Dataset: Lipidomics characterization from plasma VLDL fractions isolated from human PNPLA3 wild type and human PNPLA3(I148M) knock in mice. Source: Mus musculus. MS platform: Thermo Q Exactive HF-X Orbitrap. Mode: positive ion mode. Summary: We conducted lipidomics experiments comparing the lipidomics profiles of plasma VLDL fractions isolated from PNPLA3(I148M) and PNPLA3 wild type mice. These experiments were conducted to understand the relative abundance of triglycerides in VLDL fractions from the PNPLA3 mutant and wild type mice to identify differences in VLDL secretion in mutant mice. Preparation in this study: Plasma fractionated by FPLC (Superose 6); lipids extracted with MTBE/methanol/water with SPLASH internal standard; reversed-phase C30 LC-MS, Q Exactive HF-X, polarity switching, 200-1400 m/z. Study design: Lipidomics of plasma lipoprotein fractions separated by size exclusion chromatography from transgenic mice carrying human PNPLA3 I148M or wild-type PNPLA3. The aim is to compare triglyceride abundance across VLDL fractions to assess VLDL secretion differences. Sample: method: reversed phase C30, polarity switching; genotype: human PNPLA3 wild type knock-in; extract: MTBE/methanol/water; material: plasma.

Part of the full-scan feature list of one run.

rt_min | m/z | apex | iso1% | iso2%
11.38 | 262.238 | 9.5e4 | - | -
11.39 | 266.147 | 1.3e5 | - | -
11.39 | 271.188 | 1.0e5 | - | -
11.42 | 356.909 | 1.5e5 | - | -
11.45 | 381.340 | 1.2e5 | - | -
11.45 | 333.240 | 1.2e5 | - | -
11.47 | 313.162 | 1.1e5 | - | -
11.48 | 265.091 | 1.0e5 | - | -
11.50 | 211.180 | 1.6e5 | - | -
11.50 | 263.149 | 9.4e4 | - | -
11.50 | 353.193 | 9.1e4 | - | -
11.56 | 256.087 | 9.2e4 | - | -
11.57 | 221.176 | 1.4e5 | - | -
11.59 | 540.536 | 1.9e5 | - | -
11.59 | 231.135 | 1.2e5 | - | -
11.59 | 238.166 | 1.1e5 | - | -
11.59 | 201.123 | 9.7e4 | - | -
11.59 | 216.159 | 9.2e4 | - | -
11.66 | 323.182 | 1.2e5 | - | -
11.66 | 381.149 | 9.1e4 | - | -
11.66 | 333.152 | 9.1e4 | - | -
11.67 | 226.099 | 1.2e5 | - | -
11.69 | 717.614 | 1.2e5 | - | -
11.69 | 306.031 | 1.0e5 | - | -
11.69 | 520.333 | 9.4e4 | - | -
11.69 | 293.197 | 9.3e4 | - | -
11.70 | 405.125 | 1.6e5 | - | -
11.70 | 240.153 | 1.2e5 | - | -
11.72 | 241.070 | 1.2e5 | - | -
11.72 | 210.086 | 9.4e4 | - | -
11.73 | 323.219 | 1.4e5 | - | -
11.73 | 293.172 | 1.2e5 | - | -
11.73 | 217.120 | 9.8e4 | - | -
11.76 | 508.582 | 1.2e5 | - | -
11.76 | 409.372 | 1.1e5 | - | -
11.76 | 302.234 | 1.1e5 | - | -
11.76 | 356.285 | 1.1e5 | - | -
11.78 | 290.234 | 1.5e5 | - | -
11.79 | 216.146 | 1.2e5 | - | -
11.79 | 211.144 | 1.0e5 | - | -
11.79 | 230.175 | 9.7e4 | - | -
11.79 | 674.620 | 9.4e4 | - | -
11.81 | 249.146 | 1.1e5 | - | -
11.81 | 360.324 | 9.9e4 | - | -
11.82 | 276.107 | 1.9e5 | - | -
11.82 | 297.203 | 1.4e5 | - | -
11.82 | 240.190 | 1.2e5 | - | -
11.82 | 335.219 | 1.0e5 | - | -
11.84 | 421.352 | 1.2e5 | - | -
11.84 | 349.235 | 9.7e4 | - | -
11.85 | 245.172 | 1.8e5 | - | -
11.85 | 327.202 | 9.9e4 | - | -
11.85 | 271.176 | 9.7e4 | - | -
11.85 | 407.334 | 9.4e4 | - | -
11.87 | 281.122 | 1.4e5 | - | -
11.87 | 512.301 | 9.8e4 | - | -
11.88 | 207.085 | 1.4e5 | - | -
11.88 | 328.285 | 1.0e5 | - | -
11.88 | 337.198 | 9.8e4 | - | -
11.90 | 338.217 | 1.3e5 | - | -
11.90 | 215.175 | 1.0e5 | - | -
11.91 | 385.292 | 1.5e5 | - | -
11.91 | 240.170 | 9.3e4 | - | -
11.92 | 689.524 | 9.5e4 | - | -
11.94 | 266.196 | 1.3e5 | - | -
11.94 | 255.075 | 1.3e5 | - | -
11.94 | 211.169 | 1.0e5 | - | -
11.94 | 265.177 | 9.1e4 | - | -
11.95 | 239.080 | 9.8e4 | - | -
11.97 | 549.482 | 9.3e4 | - | -
11.98 | 542.427 | 1.2e5 | - | -
11.98 | 251.125 | 1.2e5 | - | -
11.98 | 258.156 | 1.2e5 | - | -
11.98 | 533.541 | 9.3e4 | - | -
12.00 | 216.159 | 9.6e4 | - | -
12.01 | 220.935 | 1.2e5 | - | -
12.01 | 321.240 | 9.6e4 | - | -
12.03 | 758.677 | 2.5e5 | - | -
12.03 | 685.555 | 1.9e5 | - | -
12.03 | 384.326 | 1.2e5 | - | -
12.03 | 685.569 | 1.1e5 | - | -
12.04 | 535.502 | 1.2e5 | - | -
12.04 | 267.193 | 1.1e5 | - | -
12.04 | 277.202 | 9.9e4 | - | -
12.06 | 229.105 | 1.1e5 | - | -
12.06 | 251.223 | 1.0e5 | - | -
12.06 | 280.097 | 1.0e5 | - | -
12.06 | 306.031 | 1.0e5 | - | -
12.06 | 230.139 | 9.2e4 | - | -
12.07 | 755.677 | 2.7e5 | - | -
12.07 | 787.710 | 1.5e5 | - | -
12.07 | 329.029 | 1.3e5 | - | -
12.09 | 705.590 | 3.6e5 | - | -
12.09 | 308.243 | 1.4e5 | - | -
12.09 | 776.697 | 1.2e5 | - | -
12.09 | 429.319 | 1.2e5 | - | -
12.09 | 496.385 | 1.1e5 | - | -
12.09 | 343.224 | 9.9e4 | - | -
12.09 | 855.742 | 9.7e4 | - | -
12.09 | 432.238 | 9.5e4 | - | -
